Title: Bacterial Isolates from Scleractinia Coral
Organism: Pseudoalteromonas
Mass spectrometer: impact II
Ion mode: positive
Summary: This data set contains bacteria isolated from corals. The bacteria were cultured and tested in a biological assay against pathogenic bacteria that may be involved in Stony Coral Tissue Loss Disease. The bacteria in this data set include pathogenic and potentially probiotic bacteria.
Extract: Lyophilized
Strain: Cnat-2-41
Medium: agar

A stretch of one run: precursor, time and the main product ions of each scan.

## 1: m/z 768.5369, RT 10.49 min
peak_mz = [376.259,393.285,398.241,582.858]
i = [100,38,49,5]

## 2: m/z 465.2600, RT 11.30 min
peak_mz = [98.984,155.011,294.280,311.259]
i = [7,15,100,26]

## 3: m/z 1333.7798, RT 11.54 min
peak_mz = [285.242,408.252,426.262,851.514]
i = [26,19,100,46]

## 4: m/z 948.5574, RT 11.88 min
peak_mz = [280.264,311.258,434.268,452.278,453.281]
i = [4,61,5,100,22]

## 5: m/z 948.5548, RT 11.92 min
peak_mz = [280.264,311.258,434.268,452.277,453.281]
i = [5,61,4,100,23]

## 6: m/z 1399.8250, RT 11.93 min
peak_mz = [311.258,434.266,452.277,903.546]
i = [21,16,100,38]

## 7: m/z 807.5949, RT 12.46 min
peak_mz = [86.097,168.102,185.128,267.133,285.144,322.309,339.336,369.249,387.260,421.342,469.265,523.457,807.592]
i = [5,43,39,46,53,25,18,6,23,27,10,12,100]

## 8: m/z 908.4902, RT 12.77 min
peak_mz = [216.064,313.273,393.244,454.292,472.161,906.484,908.488]
i = [2,40,4,46,7,10,100]

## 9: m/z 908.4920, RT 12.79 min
peak_mz = [313.273,393.241,454.292,472.162,808.471,906.489,908.489]
i = [49,3,59,5,5,8,100]

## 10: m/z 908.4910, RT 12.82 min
peak_mz = [313.274,393.241,454.293,472.161,554.166,760.464,808.473,906.493,908.490]
i = [33,2,48,4,3,3,3,8,100]

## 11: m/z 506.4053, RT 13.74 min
peak_mz = [104.107,110.071,132.102,506.405]
i = [100,9,20,44]

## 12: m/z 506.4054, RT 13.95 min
peak_mz = [104.107,132.102,506.405]
i = [100,20,46]

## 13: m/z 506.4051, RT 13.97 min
peak_mz = [104.107,132.102,506.404]
i = [100,20,42]

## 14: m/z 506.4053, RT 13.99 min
peak_mz = [104.107,110.071,132.102,506.404]
i = [100,5,20,42]

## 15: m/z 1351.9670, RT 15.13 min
peak_mz = [280.263,521.455,547.471,549.486,662.474,688.489,690.501,1349.955,1351.967]
i = [5,100,62,60,9,7,6,34,61]

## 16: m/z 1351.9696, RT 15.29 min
peak_mz = [280.263,521.458,547.473,549.488,662.475,688.490,690.504,1349.958,1351.969]
i = [5,100,59,62,9,8,6,34,64]

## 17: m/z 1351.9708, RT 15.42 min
peak_mz = [280.263,521.456,547.472,549.487,662.472,688.488,1349.953,1351.966]
i = [5,100,65,61,9,6,33,61]

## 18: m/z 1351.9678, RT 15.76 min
peak_mz = [280.263,521.457,547.472,549.487,662.477,688.492,690.506,1349.955,1351.969]
i = [5,100,61,60,10,8,5,33,56]

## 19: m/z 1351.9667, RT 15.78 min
peak_mz = [280.263,521.457,547.473,549.488,662.476,688.490,1349.958,1351.973]
i = [4,100,63,53,8,6,34,57]

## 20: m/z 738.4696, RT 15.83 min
peak_mz = [245.193,273.188,287.203,597.453,738.471]
i = [5,100,9,10,39]

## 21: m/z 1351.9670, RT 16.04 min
peak_mz = [280.263,521.456,547.471,549.486,662.473,688.492,1349.955,1351.967]
i = [5,100,68,58,8,6,34,56]

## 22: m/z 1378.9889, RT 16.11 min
peak_mz = [280.263,311.259,521.455,547.471,549.486,575.503,688.488,690.504]
i = [5,5,13,100,93,10,10,8]

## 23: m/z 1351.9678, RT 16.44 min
peak_mz = [280.264,521.457,547.472,549.487,662.475,688.492,690.509,1349.955,1351.971]
i = [4,100,62,52,8,6,6,33,62]

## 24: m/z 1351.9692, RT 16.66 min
peak_mz = [280.265,521.456,547.472,549.487,575.503,662.475,688.490,690.505,716.522,1349.959,1351.972]
i = [5,100,65,66,14,8,7,5,7,32,62]

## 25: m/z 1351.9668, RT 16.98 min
peak_mz = [280.264,521.457,523.472,547.472,549.488,662.476,688.488,690.506,1349.958,1351.972]
i = [5,100,42,55,72,7,5,6,32,66]

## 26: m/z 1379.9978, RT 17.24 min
peak_mz = [521.456,547.472,549.488,575.504,688.490,690.507,1377.989,1380.002]
i = [7,55,100,7,6,8,33,36]

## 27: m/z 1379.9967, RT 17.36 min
peak_mz = [521.457,547.473,549.488,688.491,690.508,1377.988,1380.002]
i = [5,53,100,6,8,30,33]

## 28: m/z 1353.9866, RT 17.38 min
peak_mz = [280.264,521.457,523.472,547.474,549.488,688.491,690.505,1351.972,1353.986]
i = [5,75,70,40,100,6,9,66,54]

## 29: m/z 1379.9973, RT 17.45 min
peak_mz = [521.458,547.474,549.489,688.493,690.509,1377.991,1380.005]
i = [4,47,100,5,9,27,34]

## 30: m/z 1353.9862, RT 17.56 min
peak_mz = [280.264,521.456,523.470,547.471,549.487,664.490,690.507,1351.971,1353.983]
i = [5,56,83,37,100,7,9,56,65]

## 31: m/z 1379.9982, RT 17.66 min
peak_mz = [547.473,549.489,690.507,1377.992,1380.005]
i = [34,100,9,22,38]

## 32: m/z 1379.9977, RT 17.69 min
peak_mz = [547.474,549.489,690.509,1377.992,1380.006]
i = [34,100,10,21,39]

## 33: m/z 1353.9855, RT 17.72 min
peak_mz = [521.457,523.473,535.474,547.473,549.489,664.493,690.510,1351.975,1353.986]
i = [35,90,9,30,100,9,10,44,66]

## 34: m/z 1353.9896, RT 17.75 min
peak_mz = [521.456,523.471,535.472,547.471,549.488,664.492,690.506,1351.972,1353.986]
i = [29,87,8,27,100,8,8,38,68]

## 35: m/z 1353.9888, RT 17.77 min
peak_mz = [521.457,523.472,535.471,547.473,549.488,664.491,1351.972,1353.986]
i = [32,97,12,26,100,8,40,74]

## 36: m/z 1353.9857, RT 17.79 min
peak_mz = [521.457,523.473,535.476,547.474,549.489,690.508,1351.973,1353.988]
i = [27,98,11,24,100,9,29,56]

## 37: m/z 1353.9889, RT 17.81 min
peak_mz = [280.264,521.457,523.473,535.474,547.472,549.489,690.508,1351.972,1353.988]
i = [4,26,98,13,23,100,10,31,62]

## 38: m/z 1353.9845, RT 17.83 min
peak_mz = [280.264,521.457,523.471,535.473,547.473,549.487,664.494,690.505,1351.970,1353.985]
i = [4,19,92,15,21,100,9,10,32,78]

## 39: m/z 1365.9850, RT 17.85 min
peak_mz = [280.262,509.454,535.472,549.487,575.500,1363.965,1365.982]
i = [5,12,99,100,8,18,94]

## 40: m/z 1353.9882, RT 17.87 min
peak_mz = [280.262,521.457,523.472,535.473,547.473,549.487,664.491,690.506,1351.972,1353.986]
i = [5,14,98,15,16,100,8,12,28,75]

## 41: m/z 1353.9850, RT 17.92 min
peak_mz = [521.458,523.473,535.474,547.475,549.489,690.508,1351.974,1353.990]
i = [12,93,15,12,100,12,24,75]

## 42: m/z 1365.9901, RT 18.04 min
peak_mz = [280.265,509.459,523.474,535.473,547.473,549.489,561.488,676.492,1363.972,1365.990]
i = [4,8,9,100,8,90,6,7,4,63]

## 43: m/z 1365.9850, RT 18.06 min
peak_mz = [280.262,509.457,523.471,535.472,547.471,549.487,575.502,676.490,690.505,1365.986]
i = [5,7,8,100,7,93,5,7,7,68]

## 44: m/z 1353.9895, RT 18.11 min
peak_mz = [280.264,523.474,535.474,549.489,664.492,690.508,1351.975,1353.990]
i = [4,100,28,95,8,11,19,81]

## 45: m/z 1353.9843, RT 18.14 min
peak_mz = [523.473,535.473,549.489,664.492,690.510,1351.972,1353.988]
i = [100,27,98,7,9,17,80]

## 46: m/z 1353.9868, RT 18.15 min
peak_mz = [523.473,535.472,549.488,664.490,690.508,1351.974,1353.990]
i = [97,28,100,9,10,20,87]

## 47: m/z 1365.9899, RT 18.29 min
peak_mz = [523.473,535.472,549.487,561.486,690.509,1365.987]
i = [11,91,100,8,12,90]

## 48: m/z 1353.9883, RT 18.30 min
peak_mz = [509.456,523.472,535.473,549.487,664.488,690.507,1351.973,1353.987]
i = [5,97,30,100,9,9,16,83]

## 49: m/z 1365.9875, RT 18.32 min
peak_mz = [523.473,535.472,549.488,561.486,676.489,690.507,1365.987]
i = [15,94,97,8,10,9,100]

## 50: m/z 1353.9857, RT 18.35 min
peak_mz = [280.264,523.472,535.471,549.487,664.490,1351.973,1353.986]
i = [4,100,32,93,8,19,89]

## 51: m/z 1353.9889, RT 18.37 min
peak_mz = [254.248,509.455,523.472,535.472,549.488,664.493,1351.972,1353.986]
i = [5,4,100,32,93,8,16,91]

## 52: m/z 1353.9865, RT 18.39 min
peak_mz = [523.472,535.472,549.488,664.490,1351.971,1353.986]
i = [98,31,100,9,19,85]

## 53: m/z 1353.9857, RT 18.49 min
peak_mz = [509.457,523.473,535.473,549.488,664.492,690.508,1351.972,1353.990]
i = [8,100,31,99,9,9,16,92]

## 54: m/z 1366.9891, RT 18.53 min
peak_mz = [523.472,535.472,549.488,561.488,676.491,690.507]
i = [21,89,100,11,10,11]

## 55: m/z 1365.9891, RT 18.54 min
peak_mz = [523.474,535.474,549.489,561.488,676.491,1365.991]
i = [22,99,100,13,6,76]

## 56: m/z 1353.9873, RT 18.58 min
peak_mz = [509.455,523.473,535.473,549.488,664.495,690.507,1351.976,1353.988]
i = [6,97,23,100,8,10,12,85]

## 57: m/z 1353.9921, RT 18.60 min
peak_mz = [509.458,523.474,535.474,549.489,664.490,690.508,1353.988]
i = [5,100,23,99,9,11,84]

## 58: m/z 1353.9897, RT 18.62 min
peak_mz = [523.474,535.473,549.489,1351.970,1353.987]
i = [92,21,100,12,78]

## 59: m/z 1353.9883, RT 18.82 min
peak_mz = [523.473,535.473,549.488,690.506,1353.991]
i = [100,14,91,11,86]

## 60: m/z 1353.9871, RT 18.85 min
peak_mz = [280.263,523.473,535.470,549.488,690.506,1353.988]
i = [4,100,17,91,11,90]

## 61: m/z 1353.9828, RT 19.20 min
peak_mz = [280.264,523.472,535.473,549.487,690.505,1351.973,1353.986]
i = [5,100,11,99,10,7,97]
